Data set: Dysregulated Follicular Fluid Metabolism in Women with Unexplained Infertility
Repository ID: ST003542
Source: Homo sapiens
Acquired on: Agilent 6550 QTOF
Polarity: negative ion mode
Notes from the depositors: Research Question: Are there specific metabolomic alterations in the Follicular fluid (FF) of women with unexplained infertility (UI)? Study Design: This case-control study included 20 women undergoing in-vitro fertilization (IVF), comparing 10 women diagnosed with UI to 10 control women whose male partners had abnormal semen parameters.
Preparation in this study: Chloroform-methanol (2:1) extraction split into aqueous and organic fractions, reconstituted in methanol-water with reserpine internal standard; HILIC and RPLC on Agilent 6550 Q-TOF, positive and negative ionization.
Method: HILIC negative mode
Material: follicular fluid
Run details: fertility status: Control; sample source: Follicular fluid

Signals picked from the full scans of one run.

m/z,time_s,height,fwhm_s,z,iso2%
314.8994,1210,5.0e3,69,-,-
158.9237,1210,3.4e3,104,-,-
294.8408,1210,2.4e3,78,-,-
194.8585,1210,2.1e3,170,-,-
194.9447,1211,9.9e3,107,-,-
232.8455,1211,1.8e3,12,-,-
134.8641,1213,3.7e4,154,-,-
312.8576,1213,3.5e3,119,-,-
188.8596,1213,2.1e3,182,-,-
381.8097,1213,1.7e3,100,-,-
318.8731,1214,2.4e3,113,-,-
274.8291,1215,1.9e3,67,-,-
274.8848,1215,1.8e3,128,-,-
434.8580,1215,1.7e3,87,-,-
450.8266,1216,2.4e3,98,-,-
176.9342,1218,1.6e4,120,-,-
132.8665,1222,3.4e4,154,-,-
136.8614,1223,1.4e4,150,-,-
154.9245,1223,1.1e4,176,-,-
268.8674,1227,2.1e3,24,-,-
265.8234,1227,2.0e3,48,-,-
252.8555,1227,1.9e3,142,-,-
216.9264,1229,1.5e4,129,-,-
138.8591,1230,1.9e3,149,-,-
336.8845,1231,5.0e3,117,-,-
156.9208,1231,3.8e3,103,-,-
193.8586,1231,1.5e3,111,-,-
234.8819,1234,1.3e3,45,-,-
294.8371,1235,1.8e3,24,-,-
276.8234,1238,1.7e3,43,-,-
232.8430,1243,1.8e3,31,-,-
196.8562,1246,1.8e3,167,-,-
268.8686,1247,2.1e3,57,-,-
265.8239,1249,1.6e3,47,-,-
332.6578,1253,2.4e3,163,-,-
330.6602,1255,2.1e3,157,-,-
314.8963,1259,3.1e3,34,-,-
274.8318,1261,1.3e3,66,-,-
198.8545,1261,1.3e3,35,-,-
232.8408,1262,1.6e3,21,-,-
225.8284,1262,1.4e3,26,-,-
294.8379,1263,1.3e3,19,-,-
334.6557,1266,1.4e3,134,-,-
232.8437,1273,1.6e3,30,-,-
343.9925,1274,1.6e3,178,-,-
274.8812,1274,1.5e3,8,-,-
234.8805,1278,1.3e3,19,-,-
312.8811,1283,1.3e3,16,-,-
230.8440,1289,1.5e3,48,-,-
274.8846,1298,1.3e3,62,-,-
230.8455,1304,1.4e3,37,-,-
161.8434,1305,1.4e3,17,-,-
172.8871,1306,1.4e3,31,-,-
166.8322,1311,1.3e3,161,-,-
154.9263,1323,7.1e3,15,-,-
154.9215,1330,6.7e3,17,-,-
198.9121,1338,2.2e3,16,-,-
255.8187,1344,1.9e3,27,1,-
198.9153,1349,2.4e3,18,-,-
154.9219,1350,6.6e3,9,-,-
